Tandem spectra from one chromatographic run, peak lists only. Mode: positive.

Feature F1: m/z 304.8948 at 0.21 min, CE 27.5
65.8890/21  90.9773/100  97.0078/7  236.9069/3

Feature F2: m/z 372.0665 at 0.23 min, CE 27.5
61.9516/8  66.0422/100  66.0439/13  94.0309/9  97.0073/33  98.9846/18  174.9922/19  185.8717/9  315.1357/10  321.6837/10  327.0771/10

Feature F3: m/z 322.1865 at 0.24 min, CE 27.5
57.9942/29  64.0822/27  85.1018/31  90.9773/30  97.0077/100  97.8853/29  107.9673/59  115.0755/30  129.8255/29  142.0860/29  157.0502/32  180.8955/31  187.0969/71  258.0525/30

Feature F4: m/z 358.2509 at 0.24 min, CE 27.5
65.9903/100  65.9922/42  90.9773/19  91.0549/70  97.0074/51  149.0238/48  159.0209/15  164.9208/70  215.0837/32  221.9378/19  222.8797/21  246.9288/16  275.1403/14  325.7299/14

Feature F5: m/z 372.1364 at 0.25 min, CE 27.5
80.9485/36  90.0439/32  90.9773/99  93.0131/31  96.0915/29  97.0084/100  141.0547/30  158.1465/29  174.9924/37  183.0911/34  204.1355/30  208.8956/30  251.0014/33  327.0789/76

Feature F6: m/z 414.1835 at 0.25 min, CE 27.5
79.0122/30  80.9486/47  83.9557/33  90.9773/79  97.0080/100  118.1526/30  122.9486/39  164.9210/81  272.3262/31  327.0786/95  366.6570/35

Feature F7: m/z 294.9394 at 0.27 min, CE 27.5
59.0500/3  65.8842/13  65.8861/16  80.9486/29  90.9773/100  96.9224/4  97.0065/7  158.9646/27  164.9209/61  226.8915/5  244.9020/4  286.9492/6

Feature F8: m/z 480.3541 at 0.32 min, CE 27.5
78.0240/34  90.9772/53  97.0080/100  264.8635/41  299.0594/43  370.7905/42

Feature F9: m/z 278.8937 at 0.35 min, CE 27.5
57.0708/23  80.9486/55  87.0446/4  90.9773/8  97.0087/4  101.0604/4  149.0237/100  164.9207/10  167.0344/5  191.0706/16  209.0812/17  219.0571/3

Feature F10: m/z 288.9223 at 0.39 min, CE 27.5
90.9773/100  220.9350/18

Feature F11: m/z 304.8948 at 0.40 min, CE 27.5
90.9773/100  97.0062/3

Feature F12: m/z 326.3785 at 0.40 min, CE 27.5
59.0501/3  65.8906/11  65.8925/4  80.9487/2  97.0079/5  98.9849/14  112.8579/1  117.0915/2  159.0421/4  164.9210/2  174.9926/2  326.3788/100

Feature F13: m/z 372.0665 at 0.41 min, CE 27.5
90.9774/41  97.0077/100  98.9848/73  140.8721/26  158.8155/26  158.8297/25  174.9926/46  228.0306/28  327.0788/60

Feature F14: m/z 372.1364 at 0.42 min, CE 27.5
90.9773/100  96.9742/43  97.0059/81  98.9847/99  111.1483/36  159.0419/53  174.9925/94  239.1525/42  278.2078/43  290.0897/43  294.0271/38

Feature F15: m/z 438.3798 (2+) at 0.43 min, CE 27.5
66.0403/78  80.9486/11  89.0604/62  90.9774/21  97.0056/11  97.0084/21  133.0863/87  158.9644/16  164.9209/44  177.1127/14  232.9087/13  239.1494/100  280.0778/9  685.7861/9

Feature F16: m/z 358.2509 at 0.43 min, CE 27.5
71.0329/15  82.9455/15  90.9774/47  91.0549/89  97.0081/37  149.0238/71  164.9208/100  179.0960/16  187.8523/18  192.8772/19  215.0835/46  221.9388/19  222.8797/21

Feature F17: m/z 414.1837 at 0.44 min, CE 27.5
65.9250/100  65.9269/19  66.0141/9  80.8756/10  80.9485/11  90.9773/30  97.0064/35  102.9309/10  102.9553/9  164.9210/17  203.0265/9  220.9357/11  246.3089/10  327.0787/31

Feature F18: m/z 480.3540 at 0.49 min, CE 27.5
65.9350/100  65.9370/29  80.9486/19  81.9004/13  93.9780/11  97.0058/23  97.0090/18  127.9100/11  166.0183/10  191.8791/11  229.1688/11  258.2309/10  309.8796/11  322.0182/11

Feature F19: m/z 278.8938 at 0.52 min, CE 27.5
57.0708/20  80.9486/55  87.0447/3  97.0085/5  101.0602/4  149.0237/100  164.9210/10  167.0342/5  191.0705/15  209.0812/21

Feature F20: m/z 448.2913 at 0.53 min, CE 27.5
90.9774/48  97.0076/52  104.9411/16  107.9675/34  133.0861/21  164.9209/100  188.8983/17  201.7720/17  226.9520/16  238.0043/15  294.8794/25  306.8529/25  312.8770/15  323.1171/18

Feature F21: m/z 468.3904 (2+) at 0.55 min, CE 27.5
66.4014/16  66.4054/61  66.4073/67  89.0604/100  97.0081/31  128.9538/27  133.0862/100  177.1128/17  259.9739/15  283.1751/65  354.9052/21  566.0375/16  624.5279/19  794.9644/19

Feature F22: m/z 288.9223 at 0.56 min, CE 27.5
90.9773/100  220.9351/15

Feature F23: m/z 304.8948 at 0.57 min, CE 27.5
90.9773/100  97.0080/4

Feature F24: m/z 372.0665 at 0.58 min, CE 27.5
60.0597/14  66.0248/100  66.0267/40  97.0058/28  97.0089/31  98.9848/31  111.8928/13  126.0480/15  174.9927/15  212.8336/14  216.0716/13  251.0005/14  268.2832/14  327.0783/26

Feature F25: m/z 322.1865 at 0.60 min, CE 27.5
50.0015/42  56.9171/43  97.0065/84  100.0621/42  107.9675/80  157.0496/100

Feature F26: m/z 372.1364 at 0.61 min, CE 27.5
58.9551/23  59.0446/21  90.9774/68  97.0062/100  97.0095/53  98.9848/49  173.1250/23  174.9924/36  184.1525/24  188.8372/22  221.9818/22  226.8906/25  246.9043/25  327.0790/32

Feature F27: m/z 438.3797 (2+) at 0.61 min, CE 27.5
66.2775/26  66.2795/32  80.9486/14  89.0604/56  90.9773/24  97.0075/21  100.2621/8  133.0863/89  149.1175/13  164.9210/39  177.1127/15  195.1231/8  239.1494/100  689.2870/8

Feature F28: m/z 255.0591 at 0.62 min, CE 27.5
65.9925/100  71.0501/9  97.0054/17  97.0086/19  98.9848/13  128.9537/11  162.8825/10  195.1382/21  195.8121/8  237.1858/11  255.0596/55

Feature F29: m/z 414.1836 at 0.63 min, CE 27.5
74.9998/37  80.9486/51  90.9773/77  97.0057/74  97.0089/100  99.0953/37  136.1020/34  164.9210/76  180.1777/44  220.9350/40  249.7208/37  327.0787/83  351.1246/39

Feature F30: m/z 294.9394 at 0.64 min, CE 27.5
65.8883/32  80.9486/41  90.9773/100  96.9223/5  97.0068/11  158.9643/36  164.9209/63  226.8915/5  244.9020/7  286.9483/6

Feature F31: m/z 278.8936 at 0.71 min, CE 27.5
57.0708/21  80.9486/58  87.0446/6  90.9772/9  97.0057/4  97.0089/4  101.0602/5  149.0237/100  164.9209/10  167.0342/6  191.0706/11  209.0815/20

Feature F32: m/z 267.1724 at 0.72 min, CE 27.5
80.9486/30  82.9456/14  95.0862/9  97.0059/5  97.0086/8  98.9848/100  116.9952/6  155.0473/8  159.0422/35  191.1440/4  219.9844/5  221.1906/5  222.9315/4  249.1849/10

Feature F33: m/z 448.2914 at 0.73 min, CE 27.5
80.9486/100  81.9368/10  82.9457/11  90.9775/11  97.0056/17  97.0087/25  173.9575/12  206.8945/15  237.9164/12

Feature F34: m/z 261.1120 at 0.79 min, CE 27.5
217.1051/5  243.1015/15  261.1124/100

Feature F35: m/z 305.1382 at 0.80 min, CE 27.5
90.9773/13  128.0882/9  173.0597/7  173.0791/3  243.1014/20  261.1124/8  261.1315/6  287.1094/12  287.1277/85  305.1389/100

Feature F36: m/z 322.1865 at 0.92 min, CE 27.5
86.0607/4  104.0712/9  219.1748/100

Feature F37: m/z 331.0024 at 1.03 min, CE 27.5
80.9486/3  98.9848/100  159.0421/24  174.9925/7  176.9898/13

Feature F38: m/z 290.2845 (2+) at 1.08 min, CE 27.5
66.4026/19  66.4044/9  66.4059/4  80.9486/21  91.0549/25  97.0057/6  97.0088/6  164.9209/44  195.1024/4  198.2221/4  273.1091/7  290.2849/100  391.6375/3  494.6894/4

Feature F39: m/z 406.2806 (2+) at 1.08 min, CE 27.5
66.1618/15  66.1633/100  66.1649/15  80.9486/36  97.0054/19  97.0086/17  144.9729/13  164.9209/93  185.0823/17  206.7303/12  222.8795/59  234.0858/12  495.6979/12  757.8761/12

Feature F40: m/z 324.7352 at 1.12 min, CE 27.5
57.0708/4  59.0500/13  80.9486/59  82.9456/18  96.9224/6  97.0057/5  97.0089/7  101.0968/4  106.0869/48  138.9068/5  149.0237/6  219.1749/100  220.1778/17  279.1234/7

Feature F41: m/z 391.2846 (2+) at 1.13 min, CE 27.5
57.0708/15  66.4022/23  66.4049/11  66.4085/16  66.4100/38  66.4117/19  71.0864/27  80.9485/25  89.0604/14  97.0061/16  149.0236/100  164.9210/17  167.0343/32  209.0820/13

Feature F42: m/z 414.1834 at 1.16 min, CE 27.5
66.0083/100  80.9487/15  87.0451/9  97.0088/19  111.1172/8  114.1197/8  139.9038/9  164.9209/16  174.0925/8  183.0740/9  231.7831/9  304.2024/8  327.0792/24  370.2147/9

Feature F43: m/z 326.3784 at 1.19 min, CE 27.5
59.0500/5  80.9486/11  82.9456/4  97.0053/2  97.0085/2  98.9848/21  117.0914/2  159.0423/5  164.9205/2  174.9926/4  280.0810/1  280.1269/2  282.8723/1  326.3787/100

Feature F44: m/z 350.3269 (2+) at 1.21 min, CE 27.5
66.4015/13  66.4040/65  66.4055/14  80.9485/35  89.0604/35  97.0058/11  97.0083/16  147.3409/10  149.1175/12  151.0968/100  164.9209/74  219.1749/14  222.8795/11  224.8759/11

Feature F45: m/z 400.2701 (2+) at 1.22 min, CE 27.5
65.9918/100  65.9937/26  73.0292/14  74.0973/13  80.9486/49  97.0086/22  98.8281/12  164.9210/35  224.8757/20  254.6575/11  284.8505/17  450.9935/12  757.8423/12  769.0417/12

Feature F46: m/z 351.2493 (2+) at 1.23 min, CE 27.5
59.0500/21  66.0049/68  80.9486/22  87.0812/100  97.0064/17  97.0092/9  101.0603/12  151.0969/12  164.9209/47  214.1081/9  224.8770/6  288.2311/7  358.0011/7  576.9384/6

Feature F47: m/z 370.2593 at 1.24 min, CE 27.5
65.8966/100  80.9486/48  82.9456/21  95.0681/9  97.0069/34  164.9209/13  221.8818/8  240.0871/19  250.1157/10  274.7275/9  277.1075/18  278.1109/50  327.0798/11  328.0822/59

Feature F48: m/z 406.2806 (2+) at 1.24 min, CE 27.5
65.8176/100  75.5645/8  78.1285/8  80.9486/19  97.0085/28  164.9208/92  185.0813/26  192.5475/8  222.8793/44  318.1554/9  347.8074/7  377.2983/9  443.9639/9  767.4293/10

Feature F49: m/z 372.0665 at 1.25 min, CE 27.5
68.0882/26  80.9486/60  82.0634/27  97.0059/27  97.0084/50  98.9846/75  128.0948/29  142.9492/28  161.9730/28  253.1074/100  356.9525/28  357.2053/32  369.8540/29

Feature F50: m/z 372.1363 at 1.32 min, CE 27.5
57.0709/16  66.9945/17  80.9486/100  82.9457/60  97.0077/56  98.9848/37  109.8698/18  138.9068/22  140.9094/15  166.9912/17  174.0572/19  198.8623/20  221.0827/18  327.0786/55

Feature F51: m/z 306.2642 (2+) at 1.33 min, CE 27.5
55.0551/5  66.0045/23  73.0656/100  80.9486/29  97.0070/8  107.0708/8  133.1228/10  145.1228/20  164.9208/34  219.1748/27

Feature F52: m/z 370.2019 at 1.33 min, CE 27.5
80.9486/100  82.9456/35  97.0061/21  97.0088/22  100.0058/20  100.0093/13  118.1313/13  124.9254/13  164.9209/23  196.8654/15  237.1126/21  267.2422/14  319.7473/16  328.0822/91

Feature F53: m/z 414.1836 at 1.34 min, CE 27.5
52.0398/35  80.9485/79  82.9456/56  97.0081/100  103.0558/40  164.9210/60  189.9695/33  270.2573/43  297.0161/38  327.0787/94  376.0873/44

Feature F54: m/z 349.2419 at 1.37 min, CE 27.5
60.8941/10  80.9486/42  82.9457/18  90.9775/9  97.0057/20  97.0087/14  164.9210/100  222.8797/36  249.7209/11

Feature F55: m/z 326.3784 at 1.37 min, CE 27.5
57.0707/2  59.0500/2  80.9486/16  82.9457/6  97.0065/3  98.9848/15  117.0916/1  159.0421/4  164.9207/1  174.9928/3  189.0469/1  216.1320/3  233.0370/1  326.3787/100

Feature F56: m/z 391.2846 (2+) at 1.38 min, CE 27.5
57.0708/25  66.4928/50  66.4948/17  71.0863/26  80.9485/56  89.0603/15  97.0064/23  149.0238/100  152.0418/10  164.9212/10  167.0341/25  191.0706/14  195.1233/14  209.0814/28

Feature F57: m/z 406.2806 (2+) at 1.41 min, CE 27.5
66.1704/52  66.1723/96  80.9485/60  82.9456/35  97.0056/26  97.0085/30  137.4195/17  164.9207/100  185.0813/45  222.8794/70  280.8393/21  392.4289/19  690.5512/19  771.5335/19

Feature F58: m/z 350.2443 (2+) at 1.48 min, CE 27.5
66.4019/12  66.4041/10  66.4098/3  66.4111/3  74.0972/100  80.9486/10  82.9456/6  89.0604/10  90.9775/4  97.0066/7  151.0969/23  164.9209/21  164.9275/4  241.0297/14

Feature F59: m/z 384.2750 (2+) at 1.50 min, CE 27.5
66.3956/17  66.3976/34  80.9487/75  82.9456/21  97.0079/18  102.0919/33  164.9213/12  230.9641/8  237.1127/100  283.1544/32  293.1747/35  339.2175/27  527.0117/8  585.3750/10

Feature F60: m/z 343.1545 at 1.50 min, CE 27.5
73.9970/3  80.9486/29  90.9773/8  97.0065/10  105.0341/46  137.9185/3  163.0757/100  164.9208/31  224.8764/7  229.8258/3  240.2328/10  263.9750/3  278.2458/3  306.8524/9

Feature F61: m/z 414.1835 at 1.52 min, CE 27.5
65.9988/100  69.9680/7  80.9486/32  90.9774/9  97.0060/22  119.0306/9  154.9315/10  164.9210/14  200.8494/9  204.8144/10  278.2354/11  327.0789/16  369.1257/15

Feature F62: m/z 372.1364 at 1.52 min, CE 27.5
66.0519/63  66.0539/100  80.9486/58  82.9458/26  83.0499/20  97.0056/38  97.0088/38  98.9848/23  106.0820/14  174.9928/35  180.8955/14  236.1034/16  251.0005/17  260.9882/14

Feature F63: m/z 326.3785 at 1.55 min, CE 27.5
57.0708/2  59.0500/3  80.9486/11  82.9456/3  97.0079/4  98.9849/10  117.0916/2  159.0421/4  164.9214/2  201.8718/1  277.7219/1  308.1953/2  320.2180/1  326.3788/100

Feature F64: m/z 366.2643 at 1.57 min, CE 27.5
57.0707/17  71.8816/14  78.9830/16  80.9486/73  82.9456/24  97.0065/29  97.0091/16  164.9210/100  171.1871/16  220.7532/15  222.8797/19  233.1546/17  306.8523/35  357.9683/16

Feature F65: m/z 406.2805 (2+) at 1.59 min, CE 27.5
65.8185/100  80.9486/25  82.9456/8  97.0083/28  164.9209/63  179.4910/7  185.0811/24  222.8693/9  222.8795/29  259.1553/9  326.9498/8  518.5161/7  614.0250/8  745.9746/7

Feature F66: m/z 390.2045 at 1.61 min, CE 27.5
52.0748/17  58.9491/15  65.9796/100  65.9816/74  80.9486/89  82.9457/20  97.0082/49  164.9207/16  188.2000/16  197.9974/16  216.9713/16  219.1749/42  296.8316/16

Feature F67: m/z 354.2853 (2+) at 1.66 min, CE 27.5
57.0708/7  59.0501/11  66.3665/7  66.3680/44  80.9486/14  82.9456/7  87.0447/11  88.1128/8  90.9773/13  97.0061/11  97.0088/8  103.0760/100  637.5497/6  661.0822/7

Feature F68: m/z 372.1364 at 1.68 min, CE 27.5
57.0708/80  60.0817/48  80.9485/100  92.9656/27  97.0056/54  97.0089/83  98.9849/64  145.9664/33  156.1377/25  174.9924/59  281.2113/55  326.2152/68  327.0780/37  341.8537/30

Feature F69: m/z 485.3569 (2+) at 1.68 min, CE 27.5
71.0864/15  80.9486/15  87.0448/17  89.0604/76  97.0066/20  107.0709/10  133.0863/100  149.1177/15  155.0996/13  177.1125/46  199.1258/14  485.3568/12  712.9132/10  729.9841/9

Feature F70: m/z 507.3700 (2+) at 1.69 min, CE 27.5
71.0863/12  87.0449/17  89.0604/96  97.0062/27  133.0863/100  149.1175/10  177.1127/42  221.1390/13  370.5070/13  449.3140/10  593.1385/11  849.8058/11  867.1625/13  979.8491/12

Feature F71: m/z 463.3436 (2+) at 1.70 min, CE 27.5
66.2669/31  66.2689/28  71.0864/22  80.9487/14  85.1018/13  87.0447/11  89.0605/100  97.0063/14  133.0863/86  149.1175/8  155.0999/8  164.9207/18  177.1125/33  362.2237/10

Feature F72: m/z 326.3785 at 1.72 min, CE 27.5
59.0499/3  80.9487/10  82.9456/2  97.0073/3  98.9848/9  117.0915/1  137.0406/1  159.0419/3  164.9207/1  174.9926/3  178.1586/1  225.9813/1  301.1655/1  326.3788/100

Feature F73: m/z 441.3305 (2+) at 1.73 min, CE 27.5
66.4033/14  66.4058/56  66.4074/19  71.0863/23  85.1018/18  89.0604/91  90.9773/17  97.0057/14  107.0710/10  121.1224/12  133.0863/100  164.9211/16  177.1125/56  221.1389/16

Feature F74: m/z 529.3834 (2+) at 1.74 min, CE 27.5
80.9485/13  87.0445/14  89.0604/100  95.6564/13  97.0064/31  97.0092/19  133.0861/73  149.1177/17  167.9147/12  177.1125/36  199.1255/13  687.5397/14  978.2130/13  995.7509/14

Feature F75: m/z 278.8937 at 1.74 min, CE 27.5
57.0708/32  80.9486/18  149.0237/100  167.0342/6  191.0708/14  209.0813/18

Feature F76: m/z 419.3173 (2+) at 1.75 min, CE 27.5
65.8928/100  65.8947/22  71.0864/38  80.9485/13  85.1019/31  88.6310/12  89.0604/73  97.0071/39  107.0707/12  133.0863/86  164.9213/22  177.1126/32  560.1252/12  597.0615/12

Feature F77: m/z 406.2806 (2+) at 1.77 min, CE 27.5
65.8180/83  65.8200/75  80.9485/41  82.9456/24  90.9773/14  97.0086/38  164.9209/100  169.1325/15  185.0817/33  222.8796/43  366.4786/16  461.6295/14  481.1545/14  808.6544/14

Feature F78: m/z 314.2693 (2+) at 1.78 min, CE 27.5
80.9487/37  82.9455/11  91.0549/100  92.0584/45  97.0052/27  97.0088/37  98.9848/16  100.9891/16  149.0237/27  150.0271/14  228.7434/12  256.2253/9  279.2322/38  470.9455/9

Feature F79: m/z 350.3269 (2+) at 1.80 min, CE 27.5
66.1644/21  66.1662/88  80.9486/36  82.9456/18  89.0605/47  89.0630/10  90.9773/24  97.0087/14  151.0968/100  164.9209/73  222.8800/10  400.5518/12  437.5653/12  537.6862/11

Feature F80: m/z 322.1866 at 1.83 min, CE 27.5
51.0661/29  68.9399/28  80.9486/88  89.0603/29  97.0071/100  99.0352/31  116.8999/31  131.0095/30  148.9622/29  152.1239/30  154.9694/42  157.0500/58  187.0968/72  226.7870/34

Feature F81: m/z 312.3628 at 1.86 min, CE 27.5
80.9487/3  98.9848/100  155.0472/38  159.0421/24  211.1099/17  215.1047/6  267.1729/7  312.3631/79

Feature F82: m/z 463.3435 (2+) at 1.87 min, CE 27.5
66.4031/13  66.4051/29  71.0863/15  80.0552/11  85.1019/17  87.0448/18  89.0604/100  97.0079/15  133.0863/81  149.1176/11  164.1046/8  177.1126/35  199.1256/12  221.1394/9

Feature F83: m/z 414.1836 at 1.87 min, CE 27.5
56.0676/9  65.8936/100  65.8955/18  69.0908/8  80.9487/25  81.0820/10  82.9456/14  97.0055/22  97.0087/17  102.1283/9  133.9754/8  217.1796/9  327.0784/18  356.7923/11

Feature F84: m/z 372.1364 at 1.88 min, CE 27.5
80.9487/100  90.9773/23  97.0071/79  97.9197/19  98.9848/35  159.0423/31  174.9928/50  216.8824/21  269.2667/21  283.2640/30  327.0788/52  340.9129/24

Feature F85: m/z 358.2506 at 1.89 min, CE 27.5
57.0709/13  80.9485/23  84.8823/12  85.1100/12  90.9774/11  91.0549/100  97.0068/32  149.0240/49  159.0210/14  164.9209/69  180.8486/11  215.0836/46  275.1414/19  330.6721/13

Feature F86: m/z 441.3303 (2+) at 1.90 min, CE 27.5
65.8647/46  65.8666/12  71.0864/22  80.0552/8  85.1018/19  89.0604/77  90.9774/11  97.0077/20  124.0811/8  133.0863/100  134.0896/8  155.0994/10  177.1128/42  221.1388/8

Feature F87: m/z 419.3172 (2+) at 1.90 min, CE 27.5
71.0864/40  85.1020/22  87.0448/12  89.0605/100  97.0076/31  102.0684/9  107.0710/7  133.0864/100  149.1177/12  155.0997/12  164.9209/8  177.1127/38  199.1258/9  283.1753/9

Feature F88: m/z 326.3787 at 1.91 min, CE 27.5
57.0708/1  59.0500/2  80.9486/8  82.9457/2  89.0605/2  97.0077/3  98.9848/11  150.0273/2  159.0423/3  164.9215/1  174.9926/2  235.8540/1  236.1700/1  326.3788/100

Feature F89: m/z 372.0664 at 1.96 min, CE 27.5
55.9307/8  65.9331/100  80.9485/13  97.0078/32  98.9848/19  123.8798/8  132.0185/9  174.9925/13  237.7493/8  251.0013/10  283.2637/10  286.7131/8  327.0790/16  347.8294/7

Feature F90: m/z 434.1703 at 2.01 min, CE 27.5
80.9486/90  82.9456/55  97.0053/24  97.0081/54  147.0322/22  164.9210/100  247.2377/24  348.2661/28

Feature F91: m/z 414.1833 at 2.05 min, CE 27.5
52.9437/10  66.0013/100  70.9972/9  80.9486/29  90.9773/18  97.0056/14  97.0086/15  127.0072/9  164.9211/22  171.1116/10  234.0225/11  250.1759/9  268.7862/9  327.0788/35

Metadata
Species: Homo sapiens
Acquired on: Thermo Q Exactive Orbitrap
Strain: TERT-hWA
Extract: hexane phase
Method: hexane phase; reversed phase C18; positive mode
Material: Adipocyte spheroids
Time: day 6
Treatment: adipogenic differentiation cocktail
Title: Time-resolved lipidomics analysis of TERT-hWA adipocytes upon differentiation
